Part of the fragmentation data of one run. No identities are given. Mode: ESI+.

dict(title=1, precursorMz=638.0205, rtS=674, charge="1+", data=[(95.8960, 3), (104.9739, 3), (147.1178, 4), (150.9598, 3), (202.1034, 3), (234.1288, 6), (262.2126, 3), (296.2833, 3), (315.7150, 3), (323.2261, 5), (329.2431, 5), (330.2461, 11), (337.0244, 10), (337.2030, 9), (351.1732, 3), (393.0866, 23), (394.0901, 6), (482.6602, 3), (523.5684, 4), (525.1802, 49), (526.1841, 37), (581.2425, 99), (582.2453, 100), (583.8273, 4)])

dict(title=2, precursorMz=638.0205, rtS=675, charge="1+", data=[(311.3618, 2), (353.2322, 2), (525.2108, 3), (526.3226, 3), (579.7303, 2), (581.2645, 100), (582.2695, 77), (619.5014, 3), (620.6149, 2), (628.9153, 3), (629.5291, 3)])

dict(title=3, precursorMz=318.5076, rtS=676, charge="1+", data=[(95.1131, 100), (133.1759, 6), (139.1421, 5), (140.1761, 15), (148.1922, 5), (154.1659, 7), (176.2159, 5), (214.2083, 5), (284.8121, 4)])

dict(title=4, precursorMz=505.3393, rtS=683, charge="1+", data=[(184.9756, 3), (221.0784, 9), (239.1696, 3), (306.3076, 9), (311.2953, 6), (329.2924, 15), (370.8497, 5), (411.1063, 3), (416.7360, 4), (419.4872, 4), (442.3712, 5), (444.5397, 4), (445.4038, 13), (447.3139, 24), (448.2937, 4), (449.1369, 3), (459.3505, 13), (463.1484, 4), (469.2968, 8), (472.4735, 47), (473.4106, 100), (486.5339, 6), (487.3980, 46), (488.3369, 38), (489.0730, 10), (495.9887, 4), (496.8718, 38), (505.3435, 30)])

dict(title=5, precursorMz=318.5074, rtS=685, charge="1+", data=[(80.1151, 13), (108.1140, 27), (111.0630, 100), (128.1624, 19), (138.1720, 12), (149.1266, 10), (165.1679, 19), (175.2268, 30), (187.0899, 19), (202.1832, 27), (296.6944, 16)])

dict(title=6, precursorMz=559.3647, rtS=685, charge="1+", data=[(226.1533, 4), (240.8910, 13), (349.1186, 8), (372.3484, 4), (373.1542, 4), (374.1416, 6), (417.0306, 5), (443.2292, 7), (447.2485, 13), (471.4309, 4), (474.1054, 22), (474.8941, 8), (499.3546, 13), (501.0697, 13), (501.9928, 7), (503.2262, 100), (504.0338, 5), (515.1179, 5), (516.5187, 6), (520.8031, 5), (522.4550, 6), (523.5104, 10), (527.5430, 4), (531.3505, 5), (540.4724, 13), (541.4155, 67), (542.4561, 24), (550.5715, 8)])

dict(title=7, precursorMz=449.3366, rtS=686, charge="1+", data=[(141.1345, 21), (149.0527, 14), (165.1599, 20), (169.0530, 17), (182.9409, 24), (267.2440, 13), (269.1703, 16), (276.1083, 11), (289.1891, 18), (290.2294, 22), (291.2439, 23), (306.2401, 22), (309.1582, 25), (323.0310, 12), (333.8323, 15), (361.2922, 11), (364.2085, 14), (371.3440, 18), (389.3995, 63), (390.7028, 21), (393.2028, 41), (404.7785, 14), (408.4860, 19), (414.0084, 11), (430.4002, 12), (431.3541, 100), (432.4013, 44), (449.3418, 95)])

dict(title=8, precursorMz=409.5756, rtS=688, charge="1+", data=[(108.1185, 8), (109.0835, 100), (138.0955, 4), (376.6823, 49)])

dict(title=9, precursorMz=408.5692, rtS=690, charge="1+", data=[(108.1027, 58), (109.1014, 100), (347.7015, 4), (377.1378, 11), (389.6516, 2)])

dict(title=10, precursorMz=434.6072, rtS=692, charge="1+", data=[(116.1008, 2), (133.1276, 2), (134.1336, 100)])

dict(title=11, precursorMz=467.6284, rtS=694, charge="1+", data=[(183.0880, 21), (202.1328, 10), (211.1706, 30), (227.0838, 57), (306.3054, 76), (307.2094, 13), (319.7957, 11), (332.3490, 21), (333.3356, 10), (339.2128, 50), (365.4006, 30), (381.8416, 30), (382.8202, 28), (399.3314, 12), (407.2859, 61), (408.2785, 79), (409.1795, 57), (410.1318, 20), (411.4415, 12), (426.1105, 17), (427.1480, 10), (431.4531, 9), (432.3505, 61), (449.4109, 100), (450.2924, 45), (451.3695, 91), (458.7336, 23), (459.3983, 12)])

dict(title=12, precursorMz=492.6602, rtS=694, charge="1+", data=[(92.9251, 42), (126.0214, 74), (164.1230, 76), (164.9213, 64), (172.9609, 43), (173.0322, 100), (191.1062, 85), (208.8775, 58), (268.1944, 50), (317.1069, 70), (355.9186, 46), (372.1631, 60), (388.2002, 48), (417.1302, 47)])

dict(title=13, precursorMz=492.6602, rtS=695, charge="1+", data=[(191.0787, 22), (307.1885, 19), (320.7410, 22), (372.2081, 23), (380.2404, 25), (396.3574, 68), (407.1108, 31), (408.0091, 22), (412.3657, 20), (415.7762, 19), (432.3099, 79), (433.2240, 90), (434.5206, 98), (435.3440, 19), (436.1394, 16), (447.3820, 87), (450.6577, 23), (455.2878, 52), (456.2340, 60), (457.3187, 62), (460.6635, 17), (461.4455, 19), (462.4659, 28), (474.4480, 79), (475.3400, 100), (476.3363, 40), (483.2417, 33), (484.5127, 16)])

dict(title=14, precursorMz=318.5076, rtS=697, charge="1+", data=[(109.1131, 10), (110.0743, 20), (111.1239, 100), (112.1536, 15), (133.1791, 6), (138.1657, 10), (141.0274, 6), (143.1188, 17), (175.2183, 27), (201.1865, 4), (202.2339, 16), (203.1730, 6), (263.0370, 5), (276.2905, 4), (300.2079, 10), (309.7668, 6)])

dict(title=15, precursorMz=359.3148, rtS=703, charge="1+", data=[(111.9258, 31), (113.0529, 26), (120.0806, 100), (121.0841, 48), (243.1336, 30), (274.9030, 27), (279.7373, 28), (351.9991, 27)])

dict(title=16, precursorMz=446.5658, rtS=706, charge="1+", data=[(104.0587, 10), (105.0910, 4), (128.0791, 13), (147.0732, 100)])

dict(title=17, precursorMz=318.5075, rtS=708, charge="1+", data=[(95.1232, 100), (109.1117, 7), (112.1082, 5), (118.1105, 8), (121.1024, 4), (127.1592, 60), (136.0848, 9), (138.1280, 5), (159.1210, 15), (166.1982, 6), (178.0895, 6), (185.2341, 10), (186.2245, 11), (223.1528, 30), (223.8323, 8), (258.1118, 8), (277.1090, 8), (300.0225, 14), (300.8922, 9)])

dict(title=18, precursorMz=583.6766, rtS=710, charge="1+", data=[(219.1870, 40), (306.8289, 5), (413.1716, 6), (415.4214, 8), (447.2673, 5), (465.4843, 10), (485.3586, 6), (493.7119, 13), (498.1177, 19), (499.1658, 22), (502.7021, 6), (509.1696, 9), (510.2371, 7), (523.2258, 12), (524.4645, 33), (525.5004, 100), (526.2500, 16), (527.2241, 18), (529.0989, 6), (538.4978, 15), (546.9492, 11), (547.6840, 8), (550.0138, 5), (551.6522, 8), (553.2762, 7), (554.0346, 7), (565.4857, 52), (566.4771, 29)])

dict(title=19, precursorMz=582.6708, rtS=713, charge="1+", data=[(311.2627, 10), (344.2263, 5), (372.4380, 6), (414.2568, 5), (421.4814, 5), (437.7289, 8), (476.5244, 15), (497.2751, 24), (498.2095, 9), (500.2090, 5), (509.2047, 8), (519.2919, 8), (522.1455, 13), (523.1733, 9), (524.0697, 14), (524.7250, 38), (525.6409, 11), (526.3509, 100), (527.3494, 13), (539.5818, 5), (541.0756, 5), (544.5263, 15), (546.0299, 11), (547.3823, 17), (550.5449, 9), (564.6188, 22), (565.4403, 25), (571.5115, 5)])

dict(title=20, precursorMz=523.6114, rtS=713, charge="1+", data=[(133.0840, 6), (134.0903, 4), (136.1060, 3), (137.1123, 2), (162.1107, 5), (163.0946, 4), (163.1169, 49), (164.1012, 4), (164.1230, 61), (173.0788, 3), (191.0896, 4), (191.1119, 6), (192.0958, 5), (192.1181, 5), (204.0990, 12), (205.1053, 83), (206.1113, 100), (207.1174, 20), (223.1381, 27), (224.1443, 57), (491.5860, 2), (504.5961, 5), (505.6031, 7), (523.6114, 4)])

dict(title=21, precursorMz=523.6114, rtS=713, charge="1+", data=[(163.1214, 4), (164.1373, 4), (204.1082, 3), (205.1152, 15), (206.1179, 18), (207.0920, 4), (223.1724, 21), (224.1533, 40), (462.6752, 14), (490.6706, 28), (491.5843, 100), (503.6033, 2), (505.6123, 22)])

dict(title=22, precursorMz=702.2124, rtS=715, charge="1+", data=[(92.8646, 3), (147.0652, 6), (149.0449, 8), (207.0326, 6), (223.0636, 31), (225.0435, 5), (227.9493, 3), (249.9324, 2), (266.9992, 17), (281.0508, 32), (285.0094, 14), (297.0858, 3), (299.0612, 11), (333.0948, 2), (341.0178, 43), (355.0702, 100), (359.0295, 14), (429.0872, 7), (474.0828, 3), (579.1934, 2), (620.3645, 2), (669.6581, 3)])

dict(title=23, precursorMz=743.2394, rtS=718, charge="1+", data=[(329.1233, 19), (385.1799, 14), (427.1145, 35), (442.4486, 21), (445.7786, 21), (520.6378, 14), (584.7546, 45), (625.6621, 16), (627.0286, 20), (627.9512, 18), (630.6152, 26), (657.4810, 30), (658.4400, 78), (674.0891, 18), (675.3383, 47), (677.6139, 19), (679.1303, 14), (682.5263, 17), (683.5461, 57), (684.4867, 43), (685.2905, 63), (687.5085, 36), (699.5322, 57), (708.6265, 28), (724.3641, 33), (725.5164, 38), (726.3809, 42), (736.4258, 100)])

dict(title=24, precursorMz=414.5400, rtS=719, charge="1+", data=[(114.0759, 4), (115.0359, 100), (301.1497, 3)])

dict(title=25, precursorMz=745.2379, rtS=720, data=[(224.0061, 32), (321.0954, 27), (375.1094, 36), (437.4419, 26), (476.5786, 45), (522.9843, 52), (536.6754, 43), (629.3408, 80), (633.3448, 29), (639.6035, 30), (646.8011, 32), (651.7090, 24), (654.4309, 24), (655.6599, 34), (659.6255, 37), (663.5633, 45), (668.7160, 49), (669.5491, 26), (682.4634, 23), (685.4294, 48), (687.3609, 100), (688.6555, 70), (689.4240, 68), (694.9566, 42), (714.3229, 32), (726.8587, 74), (727.5959, 93), (728.5424, 41)])

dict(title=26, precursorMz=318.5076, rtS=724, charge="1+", data=[(111.1211, 100), (125.1669, 4), (127.1073, 22), (137.1391, 6), (150.1083, 7), (181.1017, 7), (199.2107, 6), (206.1936, 4), (242.1584, 4), (258.1943, 8), (260.2048, 12), (263.1601, 5), (299.8924, 12), (301.2914, 16)])

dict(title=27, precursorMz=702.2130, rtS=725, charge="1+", data=[(149.0453, 9), (170.8419, 4), (172.0076, 5), (223.0633, 25), (225.0443, 6), (238.0370, 4), (243.2557, 4), (267.0001, 17), (281.0515, 33), (285.0098, 19), (297.0811, 7), (299.0616, 16), (341.0178, 45), (355.0701, 100), (359.0297, 20), (371.0983, 5), (406.9760, 4), (429.0896, 11), (456.2059, 4), (498.9563, 4), (645.1340, 5), (658.9982, 5)])

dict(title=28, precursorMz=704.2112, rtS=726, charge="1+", data=[(223.0982, 16), (224.0444, 5), (225.0656, 6), (281.1593, 8), (283.1543, 3), (297.1208, 10), (298.1867, 2), (299.1299, 9), (355.1684, 6), (356.0898, 4), (357.0235, 15), (371.1097, 14), (372.2893, 10), (373.0764, 18), (429.1494, 16), (430.0905, 11), (431.0970, 31), (445.2056, 29), (446.1577, 21), (447.1594, 66), (521.1101, 7), (644.7082, 3), (653.2883, 6), (668.2292, 12), (669.1214, 100), (669.8080, 3), (686.2761, 3), (687.1884, 3)])

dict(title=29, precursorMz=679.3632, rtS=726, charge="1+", data=[(360.8599, 3), (594.5813, 10), (595.5681, 3), (619.4855, 5), (621.2941, 100), (622.3994, 8), (636.4473, 5), (643.1102, 3), (644.5211, 3), (657.6445, 4), (660.6813, 3), (661.5558, 10), (662.5122, 23), (663.5514, 6)])

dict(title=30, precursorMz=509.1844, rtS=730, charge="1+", data=[(223.0185, 13), (279.0965, 9), (397.0241, 5), (453.0838, 100)])

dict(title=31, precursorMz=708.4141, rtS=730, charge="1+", data=[(338.3188, 3), (407.3942, 3), (446.0266, 12), (446.9865, 5), (451.2032, 20), (456.2217, 7), (465.5011, 10), (562.5953, 6), (621.3014, 100), (622.4211, 95), (643.2311, 3), (659.5407, 6), (661.6492, 8), (673.4052, 11), (678.0388, 10), (689.2644, 13), (691.1034, 37), (691.8131, 9), (695.1769, 7)])

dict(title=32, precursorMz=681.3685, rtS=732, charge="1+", data=[(551.5251, 2), (569.4059, 2), (621.4099, 13), (622.3532, 100), (623.1821, 2), (639.4455, 5), (662.7878, 6)])

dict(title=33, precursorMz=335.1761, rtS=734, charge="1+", data=[(159.1481, 2), (193.0976, 3), (204.9612, 5), (213.1128, 8), (215.1316, 8), (223.0299, 23), (243.1936, 38), (253.3098, 2), (271.1844, 38), (277.1293, 8), (279.0619, 100), (279.6961, 3), (281.1886, 7), (305.1186, 3)])

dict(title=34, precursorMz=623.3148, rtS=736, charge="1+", data=[(147.1168, 2), (148.1201, 1), (189.1641, 1), (190.1669, 1), (223.0520, 1), (244.9975, 2), (246.0018, 1), (295.1089, 1), (296.1131, 1), (321.0293, 1), (322.0321, 1), (377.0931, 1), (378.0952, 2), (379.0960, 1), (433.1540, 6), (434.1570, 14), (435.1596, 12), (509.1720, 1), (510.1918, 1), (511.1894, 1), (566.2535, 1), (567.2526, 1), (623.3166, 100)])

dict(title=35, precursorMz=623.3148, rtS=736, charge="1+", data=[(215.1228, 3), (216.1357, 2), (241.2104, 5), (242.1953, 5), (243.1839, 3), (271.1951, 6), (272.2390, 8), (273.2238, 5), (279.1090, 3), (280.1121, 3), (335.1939, 5), (336.1924, 10), (337.1764, 8), (433.1670, 6), (434.1748, 12), (435.1395, 7), (454.1489, 3), (455.1042, 3), (509.3275, 3), (510.2213, 15), (511.1972, 29), (566.2174, 25), (567.2507, 100), (623.3063, 77)])

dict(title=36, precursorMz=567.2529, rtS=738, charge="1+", data=[(147.1157, 4), (159.0805, 9), (215.1432, 18), (216.1465, 24), (217.1492, 14), (223.0521, 35), (224.0549, 29), (225.0583, 14), (242.2972, 4), (244.9975, 5), (271.2052, 17), (272.2085, 20), (273.2124, 25), (279.1144, 24), (280.1182, 31), (281.1207, 19), (329.6759, 4), (335.1797, 8), (337.1844, 15), (377.0919, 26), (378.0941, 33), (379.0965, 11), (454.1249, 24), (455.1289, 45), (510.1898, 32), (511.1918, 100), (567.2552, 89)])

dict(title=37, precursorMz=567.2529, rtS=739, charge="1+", data=[(215.1324, 2), (216.1073, 2), (243.2154, 2), (271.1515, 3), (272.2148, 5), (273.2013, 4), (279.0685, 2), (280.1157, 3), (281.1229, 2), (335.1940, 4), (336.1439, 7), (337.1446, 9), (454.1139, 3), (455.1564, 4), (509.2385, 4), (510.1904, 30), (511.1681, 100)])

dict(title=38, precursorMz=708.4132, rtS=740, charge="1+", data=[(489.2570, 4), (498.3040, 14), (501.3035, 12), (558.4144, 5), (592.2581, 7), (593.2178, 10), (606.3010, 9), (608.5153, 7), (621.3470, 100), (622.4305, 86), (623.5417, 43), (628.4675, 15), (632.5640, 2), (643.2784, 3), (648.4611, 15), (649.8496, 13), (652.3726, 7), (665.9838, 12), (672.5031, 5), (690.8623, 14), (691.6050, 20)])

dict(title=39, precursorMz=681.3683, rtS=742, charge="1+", data=[(285.1843, 3), (397.2422, 4), (425.4142, 3), (475.2754, 3), (491.2071, 3), (499.8783, 3), (531.3390, 2), (552.9869, 5), (579.2888, 3), (595.4264, 3), (596.3165, 12), (599.2998, 11), (601.7462, 4), (603.1418, 3), (605.4656, 3), (608.3735, 4), (621.4201, 45), (622.3931, 100), (623.4626, 7), (636.9148, 3), (637.7059, 3), (639.5951, 8), (644.8659, 8), (647.9898, 6), (662.8105, 14), (663.5452, 9), (664.6125, 9), (673.1870, 3)])

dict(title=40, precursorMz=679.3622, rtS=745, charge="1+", data=[(252.7683, 29), (335.3407, 11), (346.4194, 7), (359.9539, 11), (397.3002, 7), (494.1827, 6), (551.6675, 28), (573.4016, 4), (575.4294, 9), (594.2302, 57), (594.9821, 10), (595.8411, 47), (619.2328, 32), (621.2883, 41), (640.3842, 5), (643.2994, 45), (650.2487, 15), (660.3769, 6), (661.6913, 100), (662.5525, 91)])

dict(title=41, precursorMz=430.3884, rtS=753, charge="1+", data=[(156.1457, 7), (174.1171, 60), (297.2866, 100), (298.2907, 4), (311.3759, 8), (318.8837, 2), (321.0137, 5), (342.1337, 4), (371.1503, 3), (372.2979, 3), (412.3897, 10), (413.3255, 3)])

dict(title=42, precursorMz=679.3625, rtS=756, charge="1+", data=[(309.2765, 3), (322.3069, 3), (343.3700, 3), (375.2856, 2), (413.3181, 3), (421.3734, 7), (423.1846, 3), (517.1320, 2), (535.3357, 7), (578.4498, 4), (581.4081, 2), (594.3546, 19), (597.3172, 9), (602.4553, 3), (603.4147, 5), (615.9304, 3), (619.0708, 19), (620.2396, 11), (621.3568, 29), (623.4105, 7), (635.5251, 8), (641.5122, 3), (643.5866, 17), (651.3376, 4), (660.6939, 8), (661.5544, 55), (662.4578, 100), (668.2680, 3)])

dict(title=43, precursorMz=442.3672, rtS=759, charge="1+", data=[(122.0462, 5), (203.2519, 4), (219.2313, 13), (252.0075, 6), (257.2568, 9), (306.3218, 16), (309.3507, 10), (313.1065, 65), (318.3960, 9), (330.3467, 8), (357.1539, 71), (358.1898, 14), (366.4281, 4), (367.3020, 5), (368.3922, 21), (369.2386, 100), (370.9568, 4), (382.2719, 50), (383.3572, 20), (384.3383, 16), (385.2010, 27), (386.0497, 7), (386.9944, 6), (399.2506, 6), (421.4728, 7), (424.3548, 96), (425.4488, 32), (433.6711, 26)])

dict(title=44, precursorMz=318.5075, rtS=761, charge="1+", data=[(95.1183, 100), (95.8882, 16), (108.1295, 19), (109.1347, 5), (110.1251, 4), (158.1013, 12), (200.0641, 9), (226.2122, 4), (237.2947, 5), (260.0322, 13), (275.9260, 8), (278.7070, 4), (283.1104, 4), (300.2675, 20), (308.6645, 4)])

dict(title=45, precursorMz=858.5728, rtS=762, data=[(414.8832, 12), (504.1343, 11), (541.0082, 10), (575.2418, 12), (652.8171, 11), (715.2855, 21), (721.6670, 46), (743.1080, 13), (773.3763, 100), (774.2381, 32), (781.6782, 28), (790.0398, 26), (795.8720, 13), (797.8251, 17), (798.7317, 62), (800.2669, 73), (801.4546, 20), (802.7427, 15), (814.4036, 33), (815.5068, 15), (816.5774, 11), (821.4722, 15), (822.3851, 34), (823.3901, 25), (832.4729, 13), (840.1089, 41), (841.2382, 43), (842.1996, 18)])

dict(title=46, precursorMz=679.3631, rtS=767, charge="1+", data=[(164.9734, 3), (177.0512, 4), (265.1234, 3), (361.1000, 3), (381.1813, 4), (423.1358, 4), (520.3855, 3), (535.2814, 3), (543.2208, 3), (547.4468, 4), (559.5692, 3), (561.2316, 5), (563.1765, 5), (574.3814, 3), (593.6495, 6), (594.3549, 22), (595.2438, 4), (617.7263, 3), (619.1990, 24), (620.2490, 3), (621.3713, 25), (622.3643, 4), (623.4438, 6), (643.3221, 7), (644.4459, 3), (653.2852, 5), (661.4238, 58), (662.4344, 100)])

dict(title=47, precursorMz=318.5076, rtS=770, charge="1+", data=[(102.1285, 11), (106.1304, 10), (109.1074, 7), (110.0947, 27), (111.1276, 100), (118.1395, 6), (153.0662, 12), (159.1573, 24), (175.1969, 19), (192.1633, 10), (200.2513, 8), (251.1712, 7), (258.2317, 13), (260.0020, 6), (278.2658, 7), (288.7360, 8), (299.9152, 10), (300.7566, 7), (309.1861, 7), (313.0042, 8)])

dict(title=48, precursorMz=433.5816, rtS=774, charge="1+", data=[(133.0663, 100), (149.1315, 2), (184.2356, 2), (275.1017, 5), (289.1373, 3), (320.8987, 3), (322.9357, 2), (359.2778, 3), (377.1402, 5), (397.2035, 3), (416.2842, 5)])

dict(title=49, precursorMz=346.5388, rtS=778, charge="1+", data=[(84.0929, 14), (107.1427, 11), (122.0844, 9), (123.0181, 8), (135.1082, 14), (166.9464, 13), (187.2343, 13), (215.9245, 13), (217.0458, 10), (235.0585, 29), (244.0140, 23), (253.3148, 10), (261.1282, 40), (265.1746, 22), (274.9121, 18), (277.0242, 8), (284.3119, 26), (285.2640, 17), (286.8877, 18), (288.1740, 38), (289.0292, 10), (305.1015, 9), (310.0909, 47), (311.3280, 11), (318.2219, 24), (328.2189, 100), (329.2406, 18), (337.9724, 28)])

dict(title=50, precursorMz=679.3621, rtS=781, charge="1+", data=[(221.0614, 4), (337.3130, 3), (413.0680, 3), (479.3257, 4), (491.3162, 5), (501.1244, 3), (549.2876, 3), (559.7663, 4), (561.3154, 6), (563.1970, 3), (580.5097, 4), (592.8866, 3), (594.1496, 23), (595.0542, 9), (597.2401, 5), (616.6525, 3), (618.7286, 6), (619.3658, 14), (620.3903, 7), (621.2343, 26), (623.3226, 3), (634.6783, 4), (635.3795, 5), (637.9972, 3), (643.3220, 15), (661.3896, 58), (662.5090, 100), (674.3264, 5)])

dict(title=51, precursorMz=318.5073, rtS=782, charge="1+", data=[(104.0290, 6), (111.1447, 100), (122.1474, 11), (127.1561, 37), (157.1685, 8), (206.1400, 10), (208.1855, 6), (233.0407, 7), (236.2842, 7), (257.9735, 9), (270.2292, 10), (273.1678, 6), (284.3497, 7), (286.2805, 9), (290.3214, 11), (301.2130, 22)])

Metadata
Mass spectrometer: LTQ Velos ETD
Method: lipidomics LC-MS/MS positive mode
Run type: pooled QC
Dataset: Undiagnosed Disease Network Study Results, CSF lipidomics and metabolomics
